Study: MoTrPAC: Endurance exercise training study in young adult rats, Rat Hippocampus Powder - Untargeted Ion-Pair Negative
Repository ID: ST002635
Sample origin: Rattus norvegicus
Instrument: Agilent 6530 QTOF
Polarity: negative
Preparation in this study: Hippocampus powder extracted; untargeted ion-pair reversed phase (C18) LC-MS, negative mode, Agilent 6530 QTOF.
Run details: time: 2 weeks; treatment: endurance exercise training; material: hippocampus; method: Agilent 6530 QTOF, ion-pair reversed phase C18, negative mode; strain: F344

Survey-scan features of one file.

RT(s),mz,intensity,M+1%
594,1147.044,1.6e3,-
594,612.010,1.3e3,-
594,1169.028,1.2e3,-
595,772.038,3.9e3,-
595,681.072,3.2e3,-
595,685.002,2.4e3,-
595,441.041,2.4e3,-
595,773.083,1.6e3,-
595,345.009,1.6e3,-
595,739.007,1.4e3,-
595,686.051,1.3e3,-
595,934.056,1.2e3,-
595,999.231,1.1e3,-
595,531.008,1.1e3,-
596,781.036,3.4e3,-
596,868.070,2.9e3,-
596,807.046,2.7e3,32
596,1136.025,2.2e3,-
596,1171.965,2.0e3,-
596,803.971,1.9e3,-
596,905.961,1.5e3,-
596,1021.087,1.5e3,53
596,826.040,1.4e3,-
596,982.017,1.4e3,-
597,869.050,3.2e3,-
597,1120.029,3.0e3,45
597,368.999,2.9e3,-
597,1158.006,2.7e3,38
597,1070.973,1.5e3,-
597,348.086,1.2e3,-
597,594.062,1.1e3,-
598,1109.985,5.2e3,-
598,1088.004,4.7e3,-
598,530.007,3.2e3,-
598,818.009,3.0e3,-
598,1142.010,2.3e3,35
598,1022.952,2.3e3,-
598,730.978,2.0e3,-
598,918.997,1.7e3,-
598,831.965,1.5e3,-
598,714.980,1.4e3,-
599,1175.036,4.4e3,35
599,897.016,4.2e3,41
599,1197.019,3.6e3,35
599,682.955,2.6e3,-
599,552.999,2.2e3,-
599,891.010,2.1e3,-
599,532.982,2.0e3,-
599,1131.969,2.0e3,-
599,893.897,1.3e3,-
599,690.982,1.2e3,-
599,642.965,1.1e3,-
600,769.990,4.3e3,-
600,802.016,2.2e3,62
600,1111.020,2.1e3,-
600,670.960,2.0e3,42
600,353.006,1.8e3,-
600,192.023,1.6e3,-
600,674.989,1.5e3,-
600,1002.007,1.4e3,-
600,1123.992,1.3e3,-
600,791.973,1.3e3,-
600,1102.018,1.3e3,54
601,662.012,4.0e3,26
601,518.086,2.2e3,-
601,513.006,1.5e3,-
601,673.969,1.5e3,-
601,111.009,1.3e3,-
601,683.994,1.2e3,-
601,594.004,1.1e3,-
602,674.084,2.0e3,-
602,435.958,1.2e3,-
603,485.103,2.5e3,-
603,574.979,1.3e3,-
605,662.156,3.4e3,-
605,604.106,2.0e3,54
605,683.215,1.4e3,39
606,633.128,1.1e3,-
607,916.211,1.7e3,40
607,720.143,1.7e3,36
607,493.106,1.4e3,-
609,888.347,1.2e3,-
610,360.087,1.5e3,-
611,867.966,1.7e3,24
611,360.971,1.6e3,-
612,404.132,4.4e3,28
612,1062.942,1.9e3,-
612,1040.961,1.8e3,-
612,744.127,1.7e3,33
612,390.116,1.6e3,-
612,1127.995,1.3e3,-
612,689.020,1.2e3,-
612,1171.957,1.2e3,-
613,338.990,3.3e3,-
613,722.947,2.4e3,-
613,766.106,2.0e3,-
613,744.932,1.6e3,-
613,124.985,1.4e3,-
613,426.112,1.3e3,-
613,1018.981,1.1e3,-
